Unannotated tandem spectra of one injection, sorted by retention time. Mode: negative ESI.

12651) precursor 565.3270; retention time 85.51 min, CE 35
505.3525:100

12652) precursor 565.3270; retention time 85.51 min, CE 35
505.3426:11 506.4405:100

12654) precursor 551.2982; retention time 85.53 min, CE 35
163.0490:22 220.0848:11 220.9835:33 224.8519:78 243.0498:14 255.1817:27 279.3166:100 325.3402:8 327.0656:16 427.0536:6 463.0782:23 466.5291:8 489.4857:31 493.1841:19 505.2250:59 506.9813:19 509.4034:21 513.3931:13 515.3058:96 519.2651:11 530.9413:12 533.1338:71 537.1874:56

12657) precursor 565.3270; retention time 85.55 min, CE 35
505.3931:100

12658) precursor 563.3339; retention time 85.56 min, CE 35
269.0932:100 279.3151:12 280.2066:9 281.3268:10 311.2328:5 431.2065:22 516.2707:11 517.2217:36 545.2993:4

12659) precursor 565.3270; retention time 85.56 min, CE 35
505.9273:69 506.5447:100

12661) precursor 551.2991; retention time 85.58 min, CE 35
207.0855:16 209.1386:12 225.0258:8 252.9530:15 266.2366:11 293.3082:7 336.0574:7 396.7089:18 412.3105:6 444.7261:17 454.2971:9 455.3756:75 462.7344:16 467.4158:6 491.4067:35 493.3344:5 504.9621:9 506.1627:71 507.1000:34 507.8934:16 515.4398:100 521.9799:10 523.9133:16 531.2269:8 533.1447:68 534.0488:5 537.4753:23

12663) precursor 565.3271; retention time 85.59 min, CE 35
505.4426:100

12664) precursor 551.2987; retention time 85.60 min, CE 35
171.1668:12 207.0828:61 220.0235:35 220.7867:14 225.1001:63 255.0106:12 269.0422:15 279.3068:18 299.2486:100 315.2000:12 317.0585:15 319.0016:16 349.2646:26 355.2670:25 387.3953:13 397.1744:23 409.1831:19 425.4987:12 432.1823:19 454.1530:16 455.3835:79 467.3894:25 472.3910:22 503.0524:14 505.3216:99 506.7166:15 535.0443:38 535.8447:34

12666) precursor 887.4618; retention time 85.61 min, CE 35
251.0562:19 286.6870:11 407.1332:17 490.4415:10 512.7082:16 521.3516:8 526.4223:13 541.1675:5 581.4578:25 628.2598:12 729.9406:16 771.3204:23 791.8548:23 803.2957:4 811.6976:13 823.4257:21 826.8420:4 841.3961:100 851.7648:7 855.2923:38 857.4943:15 860.0573:5 865.0995:9 867.7930:7 869.0447:17 869.8704:21

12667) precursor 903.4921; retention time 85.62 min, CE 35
325.3788:34 349.3468:61 473.5573:35 497.2377:29 509.2244:39 511.5987:38 522.3876:25 537.3893:15 572.5349:20 597.0359:32 621.4542:23 652.5215:30 721.3251:40 747.3741:23 749.0766:61 787.7999:21 797.2413:17 799.5849:67 814.0047:28 843.9985:31 857.2241:94 859.8302:21 863.2065:42 865.4849:15 867.0185:33 870.0543:54 881.0641:31 885.2365:100

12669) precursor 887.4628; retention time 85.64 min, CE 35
329.4100:6 343.2693:33 351.2486:45 369.3035:9 466.4265:32 486.2754:55 545.2875:15 555.9262:9 589.4042:21 592.7384:21 599.4856:7 607.4590:17 610.5129:68 624.6894:19 749.0403:8 751.4131:11 756.5214:8 763.2109:18 799.7067:10 819.3126:52 823.2324:8 828.7744:58 833.5401:30 841.5312:22 843.1974:26 851.7306:69 856.4680:100 869.4557:96

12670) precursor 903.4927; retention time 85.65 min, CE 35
494.3752:19 522.2288:10 566.5162:24 593.0657:10 641.3102:11 732.2947:44 735.7205:46 774.7664:21 806.5637:17 828.9895:46 829.8065:24 835.3513:100 849.7914:20 859.3505:79 871.8432:12 880.6510:25 885.1343:10 885.8694:55

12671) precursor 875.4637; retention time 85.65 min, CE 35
279.9417:26 432.3708:23 435.2206:67 444.4634:67 471.3875:77 509.3301:49 527.3721:27 589.4003:34 594.1180:58 611.4161:23 615.4157:51 631.3291:6 675.6927:11 705.3878:24 751.7729:69 787.7595:28 789.4376:53 791.6385:13 820.4488:65 829.1659:100 832.1950:9 843.0170:16 857.2114:51 857.8484:53 860.9437:90

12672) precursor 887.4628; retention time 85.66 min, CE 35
291.7549:18 293.1955:36 462.3160:26 516.3988:29 531.1798:38 557.4345:24 563.7195:25 577.4106:28 617.5170:18 644.1167:54 666.5784:15 676.1370:51 715.3918:19 724.5558:51 736.5630:45 742.8876:26 789.7353:17 804.4236:23 826.6563:14 841.6064:10 842.3354:100 850.4025:11 852.4398:93 861.6862:29 864.9996:11 865.7840:57 869.8018:29 870.5850:36

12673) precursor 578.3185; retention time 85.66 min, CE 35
258.0871:26 285.2521:19 313.0338:14 325.2551:7 334.0528:20 343.1206:35 363.9451:6 393.8990:16 400.2374:23 476.5204:41 487.1548:64 489.4568:29 493.0978:100 500.5977:8 517.4487:17 521.9204:14 532.5063:36 535.3943:38 552.8295:27 558.5140:19 560.1841:50 560.8024:13 564.2999:10

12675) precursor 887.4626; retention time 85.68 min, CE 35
295.3464:20 387.4171:8 395.2280:18 501.3013:9 539.2216:17 557.1305:9 563.4394:49 577.1976:9 657.1917:6 661.5180:12 677.6264:11 689.7997:17 693.2787:44 714.3669:21 742.5961:26 749.2497:18 777.1220:10 791.1183:10 792.9981:6 837.0743:43 841.2514:100 843.0754:16 851.5821:10 855.5739:38 861.6634:12 868.8909:11 870.1625:8 870.9911:21

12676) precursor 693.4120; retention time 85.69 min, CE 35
215.1824:42 277.2132:6 415.0267:6 477.3317:15 606.2198:6 617.5976:8 647.4423:5 675.4542:100

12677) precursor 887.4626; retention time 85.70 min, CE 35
467.3156:6 494.2883:34 558.2074:16 602.2498:8 607.4863:22 675.6639:8 685.5240:51 714.3496:30 770.5309:12 803.9808:31 804.7216:20 806.0800:31 819.6031:15 824.8867:38 828.5946:16 841.4262:26 842.6516:34 844.1509:11 850.0743:24 852.4417:100 867.5350:27 870.4241:99 884.2030:6

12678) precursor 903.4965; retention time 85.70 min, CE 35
279.3295:45 329.2422:76 379.1338:15 497.2672:17 537.5406:25 581.4344:64 609.5067:70 635.3330:31 641.2189:56 655.8050:55 719.3240:9 729.6024:22 767.3281:54 797.1812:23 810.7621:26 825.7036:54 839.0368:10 841.1047:54 841.7193:69 856.8599:81 885.3963:100

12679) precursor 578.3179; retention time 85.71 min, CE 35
285.2141:24 348.0995:53 367.4191:13 447.2178:71 455.1205:22 476.2689:10 482.1719:27 494.2213:38 504.5804:100 527.3995:84 532.7259:56 534.4340:11 535.5031:35 542.0214:13 547.4606:40 559.6038:10 561.2470:43

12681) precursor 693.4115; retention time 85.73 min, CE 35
215.2326:60 253.1400:6 277.2983:4 279.3263:90 457.3265:4 459.3975:5 477.4154:29 588.3344:7 617.3144:5 647.2322:6 674.9039:13 675.5192:100

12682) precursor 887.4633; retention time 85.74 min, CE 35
365.1770:11 415.5009:12 463.0614:9 558.5292:4 564.2341:5 589.1883:4 629.2291:21 643.6234:27 771.6146:29 785.8524:5 810.6791:8 828.3870:11 842.3127:100 843.2668:4 855.7615:5 860.9510:7 870.3568:15 871.3576:20

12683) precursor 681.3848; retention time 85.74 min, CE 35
213.1341:4 249.2403:27 339.3313:5 431.3300:33 449.3291:100 555.1057:4 605.0804:5 621.4180:6 635.0313:11 638.8115:5 663.2704:12

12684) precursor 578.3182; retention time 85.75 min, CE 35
171.2196:8 180.9209:16 227.1595:12 263.3057:5 295.3029:27 300.9998:5 317.3710:14 325.2434:11 391.4044:7 414.1926:21 437.0899:9 446.8968:29 482.2650:48 504.0884:13 505.1458:10 515.9666:10 521.9376:41 531.2645:21 532.2252:31 534.6202:34 535.3465:13 560.4035:8 561.7815:33 563.1689:100

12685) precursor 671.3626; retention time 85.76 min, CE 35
209.0075:7 249.1908:56 253.1112:6 271.2246:9 339.8810:6 345.9720:10 398.0649:5 401.7797:7 405.3839:14 410.1641:5 441.5004:6 461.1404:9 474.3162:5 485.2095:19 543.0742:18 544.4734:9 557.6360:6 581.8535:7 595.4933:7 607.0460:24 625.1806:100 627.0875:17 627.6948:8 637.5208:6 647.5506:6 653.2300:36 654.0289:12 657.6830:14

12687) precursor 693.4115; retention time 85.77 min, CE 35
215.1982:48 395.3104:5 413.2860:5 477.4286:24 588.2832:4 617.4022:5 631.4130:6 675.4586:100

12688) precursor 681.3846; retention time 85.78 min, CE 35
213.2254:15 249.1010:47 253.0664:23 285.1653:8 393.2040:6 431.2240:31 440.8612:5 449.3378:100 467.1876:9 522.2996:4 541.2973:5 601.6363:6 635.0975:8 637.4523:13 663.2791:6

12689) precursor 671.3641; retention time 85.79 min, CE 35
249.2722:23 391.3824:12 393.3484:19 472.8599:7 485.1512:12 526.0931:7 542.9080:15 557.5236:13 587.2632:5 607.0139:19 625.0963:100 627.1353:13 635.1718:13 639.2453:12 653.1072:56 668.8303:5

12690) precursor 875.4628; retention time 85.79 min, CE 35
247.1777:6 435.3354:6 477.4694:5 519.5051:14 527.6376:7 621.2115:9 656.6317:6 657.2804:7 721.2567:6 759.8010:13 785.0956:5 813.4908:4 829.2119:100 829.9081:9 847.4385:7

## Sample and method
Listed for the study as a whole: Petroselinum crispum, blank sample
MS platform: LTQ-FT (Thermo Fisher Scientific)
Sample: treatment: cultivation shelf grown, 15N labeled; organism: Petroselinum crispum; cultivar: Paramount; tissue: shoot
Dataset: LC-MS analysis of parsley
